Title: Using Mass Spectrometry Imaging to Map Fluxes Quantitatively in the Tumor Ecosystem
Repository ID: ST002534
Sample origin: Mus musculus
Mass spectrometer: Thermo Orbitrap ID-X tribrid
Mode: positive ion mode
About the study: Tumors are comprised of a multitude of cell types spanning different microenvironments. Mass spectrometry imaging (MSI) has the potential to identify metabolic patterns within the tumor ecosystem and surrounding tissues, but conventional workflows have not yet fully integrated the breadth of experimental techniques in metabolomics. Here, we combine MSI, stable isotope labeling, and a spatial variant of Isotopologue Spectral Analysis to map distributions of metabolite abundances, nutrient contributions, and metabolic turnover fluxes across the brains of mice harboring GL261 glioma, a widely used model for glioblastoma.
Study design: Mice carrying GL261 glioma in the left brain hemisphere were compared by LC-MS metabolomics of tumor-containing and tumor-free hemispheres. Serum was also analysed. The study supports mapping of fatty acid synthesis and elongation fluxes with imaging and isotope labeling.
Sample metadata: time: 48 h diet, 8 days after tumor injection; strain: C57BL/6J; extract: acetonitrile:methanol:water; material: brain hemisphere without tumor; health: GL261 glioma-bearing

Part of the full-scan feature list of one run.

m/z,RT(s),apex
511.097,415,2.1e4
271.104,415,2.0e4
190.107,415,1.9e4
198.087,415,1.8e4
95.060,415,1.6e4
156.075,415,8.8e3
253.008,415,8.0e3
255.065,415,7.2e3
120.065,415,7.1e3
325.106,415,6.7e3
123.080,415,6.7e3
665.583,415,5.7e3
246.156,415,5.6e3
107.060,415,5.3e3
152.082,415,5.2e3
252.108,415,5.2e3
160.097,415,4.9e3
274.990,415,4.8e3
85.048,415,3.8e3
116.037,415,3.8e3
331.111,415,3.7e3
149.023,415,3.6e3
117.147,415,3.5e3
252.144,415,2.5e3
159.074,417,3.7e4
121.966,417,2.1e4
176.971,417,1.8e4
158.154,417,1.6e4
213.073,417,1.6e4
113.071,417,1.4e4
123.964,417,1.2e4
116.071,417,1.1e4
121.086,417,1.1e4
309.129,417,7.5e3
100.076,417,6.6e3
187.021,417,5.4e3
236.938,417,5.1e3
124.039,417,2.5e3
178.993,418,2.2e4
157.009,418,1.8e4
241.049,418,1.3e4
115.087,418,1.3e4
262.103,418,1.3e4
638.056,418,1.1e4
145.134,418,1.1e4
604.044,418,7.6e3
152.056,418,5.8e3
114.055,418,5.3e3
158.014,418,5.0e3
257.149,418,2.5e3
127.073,420,4.1e4
630.071,420,3.6e4
166.086,420,2.4e4
130.159,420,2.2e4
93.045,420,1.3e4
652.053,420,1.1e4
123.100,420,9.0e3
120.066,420,6.8e3
217.032,420,4.8e3
171.149,420,4.7e3
130.086,420,4.4e3
89.023,420,4.1e3
262.140,420,3.9e3
169.086,420,2.9e3
204.087,422,5.1e4
235.092,422,1.6e4
427.032,422,1.1e4
319.064,422,9.7e3
132.056,422,7.5e3
111.055,422,6.3e3
145.985,422,5.8e3
133.063,422,5.6e3
405.010,422,4.2e3
127.087,422,3.6e3
203.183,422,2.4e3
371.036,424,4.3e4
88.111,424,4.0e4
212.043,424,2.0e4
218.113,424,1.8e4
336.140,424,1.3e4
308.085,424,1.2e4
233.067,424,9.8e3
204.083,424,7.9e3
314.108,424,6.9e3
91.054,424,4.6e3
101.071,424,4.5e3
125.107,424,3.9e3
126.091,424,3.3e3
153.091,424,2.3e3
137.044,426,4.8e4
116.143,426,3.4e4
79.041,426,3.1e4
490.074,426,3.1e4
615.155,426,2.3e4
122.095,426,2.1e4
223.119,426,1.4e4
83.060,426,1.4e4
138.055,426,8.1e3
144.066,426,6.8e3
96.044,426,6.6e3
245.042,426,6.2e3
224.103,426,5.2e3
98.060,426,4.2e3
118.086,426,3.8e3
365.207,426,3.8e3
136.062,428,3.1e4
92.037,428,2.4e4
481.885,428,9.9e3
599.836,428,8.5e3
654.771,428,8.3e3
241.126,428,7.0e3
336.888,428,4.6e3
416.861,430,5.0e4
379.936,430,3.7e4
98.984,430,1.8e4
438.843,430,1.0e4
121.086,430,1.0e4
175.083,430,9.2e3
424.065,430,8.1e3
89.060,430,7.2e3
120.966,430,6.9e3
514.837,430,6.4e3
557.880,430,6.2e3
600.922,430,5.8e3
283.040,430,5.8e3
545.987,430,4.5e3
381.022,430,4.4e3
261.120,430,3.6e3
697.812,430,3.2e3
524.926,430,2.5e3
202.177,430,2.3e3
569.056,432,4.5e4
164.008,432,3.0e4
105.045,432,2.8e4
502.945,432,1.9e4
215.103,432,1.1e4
384.150,432,1.0e4
337.980,432,8.4e3
240.003,432,8.3e3
305.027,432,7.6e3
196.961,432,6.3e3
433.887,432,5.6e3
531.864,432,4.3e3
93.034,432,2.0e3
138.091,434,1.7e4
450.019,434,1.6e4
247.129,434,1.6e4
103.131,434,1.1e4
261.985,434,7.0e3
123.080,434,7.0e3
567.970,434,7.0e3
123.100,434,5.7e3
745.913,434,5.0e3
133.063,434,4.8e3
710.076,434,4.4e3
198.076,434,4.1e3
488.003,434,4.1e3
526.013,434,3.4e3
317.990,434,2.5e3
335.074,436,2.3e4
97.028,436,1.2e4
422.979,436,9.1e3
100.076,436,7.3e3
519.869,436,6.8e3
160.097,436,5.0e3
248.088,436,4.9e3
282.118,436,4.6e3
85.040,436,4.3e3
91.054,436,3.0e3
100.112,436,3.0e3
239.149,436,2.8e3
112.051,438,3.6e4
358.876,438,1.3e4
102.055,438,6.5e3
639.125,438,6.3e3
74.060,438,4.4e3
465.078,438,3.4e3
124.076,438,2.9e3
130.048,439,3.6e4
148.059,439,2.5e4
299.970,439,2.3e4
133.080,439,2.1e4
401.918,439,1.3e4
134.045,439,1.3e4
203.049,439,1.2e4
84.044,439,1.2e4
87.043,439,1.1e4
396.861,439,1.0e4
74.096,439,8.1e3
219.097,439,7.4e3
439.903,439,7.4e3
293.084,439,7.3e3
760.585,439,7.1e3
170.092,439,6.6e3
179.048,439,5.9e3
176.055,439,5.7e3
418.843,439,5.3e3
182.190,439,5.2e3
152.071,439,5.0e3
160.097,439,4.8e3
72.081,439,4.7e3
110.060,439,4.4e3
120.081,439,3.3e3
213.098,441,4.2e4
216.087,441,2.8e4
202.228,441,1.9e4
256.928,441,1.7e4
316.895,441,1.3e4
278.910,441,1.2e4
142.948,441,1.1e4
132.056,441,7.6e3
116.071,441,7.4e3
130.086,441,6.9e3
461.885,441,6.3e3
356.887,441,5.6e3
88.039,441,5.6e3
359.937,441,5.5e3
195.088,441,4.8e3
222.149,441,4.8e3
731.606,441,4.6e3
365.010,441,3.9e3
499.895,441,3.3e3
142.086,441,3.2e3
150.077,441,2.9e3
271.105,441,2.9e3
205.082,441,2.9e3
113.107,441,2.8e3
252.144,441,2.8e3
193.998,441,2.6e3
97.991,441,2.3e3
283.967,441,2.0e3
262.051,443,3.9e4
308.086,443,1.9e4
173.477,443,1.6e4
321.952,443,1.2e4
283.019,443,1.1e4
281.030,443,8.9e3
220.004,443,8.5e3
219.026,443,7.8e3
176.962,443,7.5e3
106.051,443,6.3e3
338.876,443,5.7e3
108.068,443,3.8e3
203.183,443,3.7e3
147.113,443,3.7e3
319.063,443,3.4e3
343.012,443,3.4e3
259.113,443,3.3e3
400.244,443,2.9e3
146.116,445,2.9e4
562.155,445,1.5e4
588.087,445,8.3e3
316.904,445,8.0e3
380.858,445,7.1e3
481.116,445,5.1e3
194.117,445,5.0e3
262.046,445,3.8e3
161.092,445,2.3e3
190.107,447,2.0e4
104.069,447,1.8e4
120.066,447,1.1e4
132.102,447,9.7e3
116.071,447,8.8e3
277.053,447,8.4e3
285.121,447,6.6e3
276.921,447,5.5e3
123.080,447,5.2e3
570.251,447,4.4e3
125.071,447,3.9e3
254.939,447,3.8e3
290.269,447,3.4e3
149.060,447,3.0e3
198.037,447,3.0e3
105.070,447,2.2e3
346.041,449,2.5e4
158.154,449,2.2e4
138.091,449,1.9e4
156.075,449,1.6e4
469.050,449,1.3e4
88.076,449,7.9e3
74.096,449,7.0e3
191.066,449,6.2e3
203.139,449,5.7e3
360.858,449,5.5e3
605.011,449,4.9e3
173.081,449,2.7e3
129.102,449,2.2e3
99.055,451,6.2e3
440.825,451,5.3e3
484.117,451,5.2e3
124.087,451,5.0e3
185.990,451,3.7e3
113.034,451,3.7e3
142.948,453,1.5e4
93.045,453,1.4e4
300.892,453,1.3e4
164.930,453,1.2e4
121.086,453,1.1e4
114.091,453,1.1e4
198.953,453,1.1e4
219.005,453,9.7e3
313.029,453,9.2e3
304.161,453,8.4e3
665.583,453,7.5e3
89.060,453,7.3e3
330.073,453,6.8e3
262.140,453,6.5e3
273.037,453,5.9e3
338.886,453,5.9e3
118.086,453,5.2e3
322.874,453,5.0e3
262.907,453,4.2e3
151.096,453,4.2e3
276.155,453,3.5e3
354.908,453,2.9e3
236.899,453,2.9e3
250.093,453,2.6e3
360.868,453,2.5e3
117.147,453,2.1e3
358.912,453,2.1e3
220.925,455,1.9e4
202.228,455,1.6e4
303.048,455,1.3e4
84.081,455,8.7e3
128.953,455,8.6e3
233.145,455,7.4e3
243.026,455,5.6e3
255.131,455,5.5e3
346.124,455,5.4e3
290.084,455,5.1e3
206.154,455,5.1e3
298.097,455,4.3e3
242.907,455,3.5e3
340.884,455,3.2e3
162.009,455,2.9e3
340.027,455,2.0e3
245.027,457,3.6e4
343.040,457,7.8e3
103.075,457,7.5e3
144.100,457,6.8e3
160.097,457,6.7e3
223.075,457,6.4e3
106.052,457,6.2e3
502.986,457,5.9e3
107.060,457,4.9e3
665.040,457,4.8e3
240.071,457,4.4e3
278.994,457,3.4e3
124.059,457,2.5e3
589.044,459,4.3e4
268.104,459,2.5e4
190.107,459,1.6e4
567.063,459,1.6e4
203.086,459,1.5e4
611.026,459,1.5e4
95.060,459,1.1e4
188.070,459,7.6e3
106.086,459,6.6e3
426.991,459,5.5e3
171.149,459,4.9e3
98.060,459,3.5e3
232.140,459,3.5e3
332.186,459,3.1e3
149.023,459,2.6e3
422.036,461,1.4e4
219.134,461,6.5e3
132.056,461,6.3e3
97.028,461,4.5e3
309.089,461,2.4e3
217.107,461,2.2e3
172.097,461,2.2e3
200.128,461,2.1e3
291.130,462,3.1e4
522.009,462,8.3e3
153.041,462,5.8e3
199.180,462,5.5e3
91.054,462,5.0e3
277.089,462,3.8e3
408.107,462,3.3e3
124.076,462,2.2e3
202.177,462,2.0e3
84.044,464,2.2e4
749.105,464,1.8e4
86.060,464,1.7e4
121.086,464,1.1e4
90.055,464,9.4e3
86.096,464,7.8e3
123.080,464,6.1e3
787.090,464,5.9e3
505.084,464,5.4e3
142.026,464,5.1e3
92.032,464,4.8e3
189.123,464,4.6e3
405.162,464,3.9e3
91.016,464,3.8e3
442.043,466,4.2e4
408.029,466,3.1e4
427.095,466,2.3e4
152.055,466,2.2e4
464.025,466,1.8e4
